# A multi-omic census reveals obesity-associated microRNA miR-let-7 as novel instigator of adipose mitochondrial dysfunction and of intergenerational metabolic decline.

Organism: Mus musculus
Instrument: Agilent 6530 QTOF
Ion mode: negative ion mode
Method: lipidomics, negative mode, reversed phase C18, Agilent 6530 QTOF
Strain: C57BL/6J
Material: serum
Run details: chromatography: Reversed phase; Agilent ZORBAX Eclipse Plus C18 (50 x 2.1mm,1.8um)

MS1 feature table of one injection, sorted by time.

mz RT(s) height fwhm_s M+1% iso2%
482.156 746 1.1e3 4 - -
270.090 746 1.1e3 17 - -
605.000 747 1.8e3 71 - -
465.015 747 1.5e3 34 - -
221.001 747 1.3e3 2 - -
875.008 747 1.1e3 69 - -
155.006 747 2.8e3 7 - -
489.290 747 1.2e3 25 - -
421.158 747 1.2e3 7 - -
775.008 747 1.1e3 17 - -
253.032 748 2.0e3 4 - -
363.140 748 1.1e3 7 - -
777.013 748 1.6e3 72 - -
449.012 748 1.5e3 13 - -
896.991 748 1.2e3 27 - -
359.185 748 1.1e3 15 - -
217.121 749 2.0e3 6 - -
768.993 749 1.3e3 3 - -
401.132 749 1.1e3 34 - -
209.004 749 1.9e3 116 - -
440.997 749 1.9e3 13 - -
423.128 749 1.4e3 6 - -
146.971 749 1.2e3 7 - -
471.031 750 2.0e3 56 - -
309.173 750 1.5e3 11 - -
301.008 750 1.5e3 23 - -
627.213 750 1.2e3 11 - -
1031.011 750 1.1e3 2 - -
609.992 750 1.1e3 3 - -
493.020 750 1.1e3 31 - -
240.976 751 2.0e3 7 - -
531.012 751 1.4e3 5 - -
642.991 751 1.3e3 3 - -
446.202 751 1.7e3 89 - -
142.115 751 1.4e3 5 - -
469.201 752 2.3e3 7 - -
277.181 752 2.3e3 6 - -
203.030 752 1.8e3 24 - -
827.014 752 1.2e3 32 - -
529.011 752 1.8e3 16 - -
219.005 752 1.3e3 22 - -
726.976 752 1.2e3 21 - -
383.009 752 1.2e3 5 - -
203.100 753 1.3e3 19 - -
202.029 753 1.2e3 5 - -
170.007 753 1.2e3 9 - -
793.009 753 1.1e3 20 - -
1125.044 753 1.2e3 33 - -
303.000 753 1.2e3 19 - -
171.097 753 1.1e3 5 - -
353.205 754 1.5e3 31 - -
421.154 754 1.3e3 9 - -
447.020 754 2.9e3 20 - -
478.989 754 1.5e3 31 - -
359.186 754 1.3e3 9 - -
813.015 755 1.9e3 71 - -
895.010 755 1.3e3 22 - -
181.070 755 1.5e3 9 - -
226.981 755 1.3e3 5 - -
169.059 755 1.2e3 5 - -
220.997 756 1.6e3 7 - -
179.056 756 1.5e3 5 - -
612.312 756 1.4e3 72 - -
195.085 756 1.2e3 6 - -
297.083 756 1.2e3 21 - -
100.999 756 2.1e3 14 - -
611.008 756 1.9e3 17 - -
717.034 756 1.8e3 91 - -
212.096 756 1.2e3 5 - -
374.022 756 1.1e3 6 - -
113.070 757 3.0e3 32 - -
609.997 757 1.2e3 32 - -
985.003 757 1.2e3 31 - -
198.039 757 1.1e3 6 - -
240.979 758 1.9e3 7 - -
814.991 758 1.3e3 77 - -
155.028 759 1.7e3 25 - -
353.209 759 1.4e3 10 - -
146.968 760 1.5e3 14 - -
1031.004 760 1.2e3 28 - -
128.034 760 1.1e3 11 - -
159.076 760 2.6e3 3 - -
531.010 760 1.7e3 36 - -
271.084 760 1.6e3 21 - -
486.987 760 1.2e3 17 - -
642.996 761 1.8e3 21 - -
373.200 761 1.3e3 66 - -
367.023 761 1.1e3 7 - -
286.181 761 1.1e3 9 - -
529.006 762 2.1e3 11 - -
806.992 762 1.6e3 11 - -
169.018 762 1.1e3 24 - -
1020.989 762 1.1e3 11 - -
227.201 762 1.1e3 53 - -
289.017 762 1.1e3 4 - -
421.159 762 1.1e3 8 - -
253.218 762 2.0e3 5 - -
220.998 762 1.3e3 6 - -
1003.020 762 1.1e3 11 - -
449.012 763 1.5e3 5 - -
382.133 763 1.4e3 16 - -
159.076 764 2.5e3 2 - -
693.007 764 1.8e3 15 - -
1101.003 764 1.1e3 10 - -
389.290 764 1.5e3 19 - -
657.013 764 1.3e3 10 - -
650.993 765 1.3e3 47 - -
363.140 765 1.2e3 3 - -
100.998 765 2.2e3 16 - -
695.005 765 1.8e3 5 - -
101.017 765 1.8e3 14 - -
487.304 765 1.7e3 50 - -
301.004 765 1.4e3 4 - -
947.020 765 1.3e3 16 - -
921.034 765 1.1e3 7 - -
983.010 766 3.0e3 3 - -
233.030 766 1.7e3 25 - -
745.029 766 1.6e3 17 - -
1012.987 766 1.2e3 85 - -
270.089 766 1.2e3 16 - -
702.028 766 1.1e3 66 - -
486.993 766 1.1e3 15 - -
478.993 766 1.1e3 6 - -
358.996 766 2.0e3 21 - -
456.994 766 2.0e3 5 - -
464.136 766 1.5e3 8 - -
978.995 766 1.2e3 117 - -
217.121 767 1.8e3 5 - -
150.998 767 1.3e3 28 - -
352.212 768 1.6e3 33 - -
179.059 768 1.5e3 13 - -
568.993 768 1.3e3 33 - -
171.097 768 1.1e3 2 - -
400.143 768 1.5e3 4 - -
325.185 768 1.1e3 4 - -
309.169 769 1.6e3 3 - -
551.217 769 2.1e3 4 - -
604.999 769 1.8e3 17 - -
1080.982 769 1.3e3 91 - -
181.066 769 1.2e3 7 - -
469.201 770 2.6e3 11 - -
375.178 770 1.7e3 18 - -
142.115 770 1.4e3 17 - -
373.206 770 1.2e3 5 - -
337.231 770 1.2e3 23 - -
422.130 770 2.4e3 36 - -
776.614 770 1.1e3 47 - -
456.998 771 2.0e3 24 - -
146.971 771 1.4e3 11 - -
620.026 771 1.2e3 39 - -
198.041 771 1.2e3 3 - -
382.134 771 1.6e3 10 - -
594.977 771 1.1e3 20 - -
529.003 772 2.1e3 4 - -
732.992 772 1.5e3 50 - -
202.030 772 1.2e3 12 - -
195.085 772 1.2e3 5 - -
219.005 772 1.1e3 30 - -
449.009 773 1.4e3 6 - -
138.021 773 1.1e3 10 - -
101.002 774 2.1e3 4 - -
303.001 774 1.4e3 19 - -
203.101 774 1.4e3 52 - -
423.121 774 1.4e3 6 - -
270.088 774 1.3e3 10 - -
373.197 774 1.2e3 4 - -
225.024 775 2.3e3 19 - -
289.021 775 1.2e3 10 - -
650.998 775 1.1e3 3 - -
745.030 776 1.6e3 7 - -
174.002 776 1.5e3 88 - -
799.032 776 1.3e3 35 - -
198.041 776 1.2e3 3 - -
463.193 776 1.1e3 3 - -
159.076 776 2.7e3 12 - -
422.993 776 1.3e3 18 - -
857.007 776 1.3e3 17 - -
301.008 777 1.4e3 11 - -
359.187 777 1.2e3 16 - -
308.003 777 1.8e3 5 - -
972.981 777 1.2e3 31 - -
827.017 777 1.1e3 35 - -
423.128 777 1.1e3 7 - -
101.002 778 2.0e3 3 - -
382.132 778 1.4e3 31 - -
286.183 778 1.2e3 9 - -
381.225 778 1.1e3 10 - -
464.136 778 1.7e3 20 - -
169.059 778 1.3e3 4 - -
217.160 778 1.1e3 4 - -
146.969 779 1.5e3 10 - -
327.110 779 1.2e3 13 - -
440.996 779 2.1e3 19 - -
311.166 779 1.7e3 33 - -
775.020 779 1.4e3 9 - -
294.178 779 1.1e3 14 - -
421.157 779 1.1e3 4 - -
551.216 780 2.1e3 10 - -
865.024 780 1.6e3 99 - -
139.007 780 1.5e3 47 - -
309.173 780 1.4e3 11 - -
471.033 780 2.2e3 34 - -
220.999 780 1.4e3 14 - -
373.199 780 1.3e3 10 - -
1003.026 780 1.3e3 31 - -
404.990 780 1.2e3 7 - -
195.087 781 1.1e3 6 - -
400.145 781 1.4e3 49 - -
99.007 781 1.1e3 8 - -
881.038 781 1.1e3 4 - -
456.024 781 1.1e3 2 - -
225.025 782 1.8e3 4 - -
449.008 782 1.6e3 3 - -
276.994 783 2.4e3 4 - -
155.078 783 1.1e3 2 - -
200.973 783 1.1e3 18 - -
363.987 783 1.1e3 9 - -
212.100 784 1.3e3 15 - -
358.994 784 2.1e3 20 - -
203.031 784 2.0e3 33 - -
478.990 784 1.3e3 65 - -
183.079 784 1.1e3 8 - -
238.998 785 1.3e3 9 - -
359.185 785 1.3e3 25 - -
1031.005 785 1.2e3 26 - -
301.006 786 1.3e3 9 - -
446.206 786 1.3e3 5 - -
676.985 786 1.1e3 11 - -
415.304 786 1.1e3 30 - -
139.008 786 1.3e3 4 - -
261.135 786 1.2e3 26 - -
581.393 786 1.1e3 34 - -
449.018 787 1.6e3 16 - -
363.984 787 1.2e3 16 - -
284.266 787 1.1e3 13 - -
198.041 787 1.2e3 13 - -
233.029 787 1.2e3 18 - -
375.177 788 1.6e3 25 - -
150.998 788 1.3e3 9 - -
202.035 788 1.2e3 3 - -
848.985 788 1.8e3 175 - -
241.092 788 1.5e3 17 - -
226.982 788 1.4e3 16 - -
568.993 788 1.3e3 15 - -
365.026 789 2.6e3 13 - -
217.160 789 1.1e3 10 - -
276.991 789 2.3e3 15 - -
146.969 789 1.4e3 4 - -
609.995 789 1.1e3 22 - -
301.008 790 1.2e3 4 - -
179.062 790 1.2e3 14 - -
253.216 790 2.5e3 44 - -
221.001 790 1.6e3 17 - -
353.208 790 1.5e3 61 - -
151.001 791 1.3e3 3 - -
447.018 791 3.0e3 10 - -
469.202 791 2.9e3 10 - -
282.977 791 2.1e3 4 - -
958.977 791 1.8e3 88 - -
769.007 791 1.2e3 9 - -
376.098 792 1.1e3 12 - -
850.997 792 1.1e3 34 - -
356.964 792 1.4e3 4 - -
374.995 792 1.4e3 12 - -
99.006 792 1.1e3 14 - -
851.006 792 1.1e3 6 - -
225.022 793 2.1e3 7 - -
169.063 793 1.3e3 16 - -
449.012 793 1.3e3 3 - -
971.004 793 1.1e3 10 - -
253.030 794 2.0e3 23 - -
221.005 794 1.2e3 6 - -
1085.023 794 1.1e3 14 - -
155.027 794 1.8e3 22 - -
270.090 794 1.2e3 14 - -
529.004 795 2.4e3 16 - -
422.992 795 1.3e3 28 - -
297.242 795 1.2e3 10 - -
793.007 795 1.1e3 6 - -
375.000 796 1.3e3 11 - -
410.312 796 1.3e3 35 - -
486.988 796 1.2e3 18 - -
297.147 796 1.1e3 5 - -
766.982 796 2.1e3 162 - -
303.000 796 1.3e3 18 - -
568.988 796 1.2e3 7 - -
875.012 796 1.1e3 45 - -
373.200 797 1.2e3 28 - -
367.023 797 1.1e3 18 - -
384.172 797 1.2e3 35 - -
361.123 797 1.1e3 3 - -
775.009 798 1.5e3 51 - -
195.082 798 1.4e3 11 - -
465.015 798 1.4e3 53 - -
146.969 799 1.5e3 13 - -
958.977 799 1.5e3 48 - -
711.019 799 1.4e3 39 - -
938.999 799 1.2e3 14 - -
447.017 800 3.0e3 6 - -
225.995 800 2.2e3 61 - -
718.018 800 1.8e3 83 - -
239.001 800 1.4e3 2 - -
370.007 800 1.1e3 9 - -
101.017 800 2.1e3 7 - -
155.004 801 2.4e3 4 - -
857.006 801 1.5e3 15 - -
374.995 801 1.2e3 5 - -
610.000 801 1.1e3 11 - -
358.997 801 2.0e3 16 - -
183.078 801 1.1e3 5 - -
531.013 802 1.6e3 21 - -
422.128 802 1.5e3 5 - -
142.116 802 1.4e3 16 - -
306.215 802 1.1e3 24 - -
469.201 802 2.8e3 5 - -
551.218 802 2.4e3 8 - -
265.147 802 2.0e3 39 - -
814.995 802 1.3e3 46 - -
859.012 802 1.3e3 131 - -
212.098 803 1.6e3 23 - -
538.027 803 1.2e3 31 - -
238.995 803 1.2e3 4 - -
851.000 803 1.1e3 8 - -
486.993 804 1.3e3 4 - -
289.017 804 1.2e3 7 - -
102.933 805 1.5e3 52 - -
1101.017 805 1.1e3 3 - -
217.122 805 1.7e3 15 - -
769.007 805 1.4e3 5 - -
311.166 806 1.8e3 7 - -
799.033 806 1.5e3 4 - -
284.266 806 1.1e3 7 - -
308.000 806 2.3e3 58 - -
962.044 806 1.6e3 85 - -
527.992 806 1.1e3 61 - -
241.093 807 1.4e3 16 - -
289.022 807 1.4e3 6 - -
376.097 807 1.1e3 17 - -
977.021 807 1.1e3 6 - -
283.030 807 2.6e3 6 - -
356.966 807 1.5e3 32 - -
594.974 807 1.3e3 13 - -
286.184 807 1.2e3 16 - -
327.112 808 1.3e3 12 - -
198.043 808 1.3e3 9 - -
253.030 808 2.4e3 7 - -
271.085 808 1.9e3 84 - -
282.251 808 1.6e3 64 - -
422.134 809 1.4e3 9 - -
309.174 809 1.4e3 9 - -
850.999 809 1.2e3 35 - -
939.009 809 1.2e3 17 - -
423.125 809 1.3e3 10 - -
359.185 809 1.3e3 14 - -
382.131 809 1.2e3 7 - -
183.076 809 1.1e3 9 - -
100.999 810 2.8e3 34 - -
663.037 810 1.9e3 86 - -
299.145 810 1.2e3 4 - -
724.997 810 1.5e3 78 - -
449.025 810 1.4e3 8 - -
169.059 810 1.4e3 8 - -
244.985 810 1.1e3 10 - -
322.987 810 1.1e3 3 - -
301.007 811 1.5e3 16 - -
270.089 811 1.4e3 24 - -
551.217 811 2.5e3 2 - -
202.032 811 1.2e3 11 - -
219.007 811 1.1e3 5 - -
139.007 812 1.6e3 51 - -
691.999 812 1.4e3 66 - -
282.249 812 1.4e3 20 - -
174.004 812 1.1e3 4 - -
375.177 812 1.7e3 32 - -
775.014 812 1.5e3 5 - -
337.229 812 1.1e3 19 - -
99.008 812 1.1e3 6 - -
542.970 812 1.1e3 9 - -
529.002 813 2.5e3 3 30 -
256.235 813 1.8e3 29 - -
375.000 813 1.2e3 6 - -
604.999 813 2.1e3 40 - -
221.000 813 1.3e3 16 - -
261.136 814 1.3e3 19 - -
365.028 814 2.7e3 30 - -
225.023 814 2.2e3 25 - -
373.201 814 1.3e3 14 - -
895.011 814 1.3e3 6 - -
198.042 814 1.1e3 7 - -
551.213 815 2.5e3 2 - -
650.992 815 1.5e3 12 - -
174.000 815 1.2e3 5 - -
448.032 815 1.1e3 5 - -
282.253 815 1.3e3 5 - -
382.135 815 1.3e3 7 - -
113.071 816 3.1e3 5 - -
217.121 816 1.5e3 2 - -
401.126 816 1.1e3 8 - -
394.977 816 1.1e3 13 - -
311.167 817 1.8e3 34 - -
